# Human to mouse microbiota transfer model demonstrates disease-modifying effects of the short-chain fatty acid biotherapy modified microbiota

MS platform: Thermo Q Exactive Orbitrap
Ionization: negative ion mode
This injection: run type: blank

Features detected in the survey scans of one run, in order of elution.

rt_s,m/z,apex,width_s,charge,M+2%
925,572.7544,4.0e4,29,-,-
926,320.8349,6.4e4,23,-,-
926,415.8065,3.6e4,37,-,-
926,221.0360,3.4e4,15,-,-
927,510.7799,7.0e4,14,-,-
927,632.7149,6.4e4,33,-,-
927,365.8291,6.2e4,20,-,-
928,429.8060,6.4e4,6,-,-
928,504.7515,5.1e4,30,-,-
928,479.7815,4.5e4,25,-,-
928,471.7943,4.3e4,38,-,-
929,388.8526,5.7e4,40,-,-
929,373.8162,4.2e4,34,-,-
930,178.9341,7.2e4,71,-,-
930,385.8261,4.5e4,34,-,-
932,526.7517,7.9e4,25,-,-
932,654.7023,7.0e4,35,-,-
932,570.7275,6.6e4,28,-,-
932,468.7882,5.9e4,36,-,-
932,682.6831,3.4e4,18,-,-
932,393.8135,3.3e4,25,-,-
933,262.8779,5.3e4,76,-,-
933,266.9139,5.0e4,85,-,-
933,187.0976,3.3e4,108,-,-
934,278.8800,1.2e5,66,-,-
934,554.7543,5.6e4,29,-,-
934,490.7760,4.3e4,35,-,-
934,454.7825,4.0e4,22,-,-
935,488.8093,5.3e4,26,-,-
935,476.7774,4.6e4,20,-,-
935,792.6135,4.4e4,25,-,-
935,100.9785,3.8e4,18,-,-
935,423.7940,3.7e4,23,-,-
935,428.7973,3.6e4,37,-,-
935,376.8245,3.5e4,31,-,-
935,94.9744,3.3e4,20,-,-
936,487.7687,4.8e4,31,-,-
936,366.8686,3.2e4,56,-,-
937,484.7631,5.6e4,29,-,-
937,545.7323,3.4e4,30,-,-
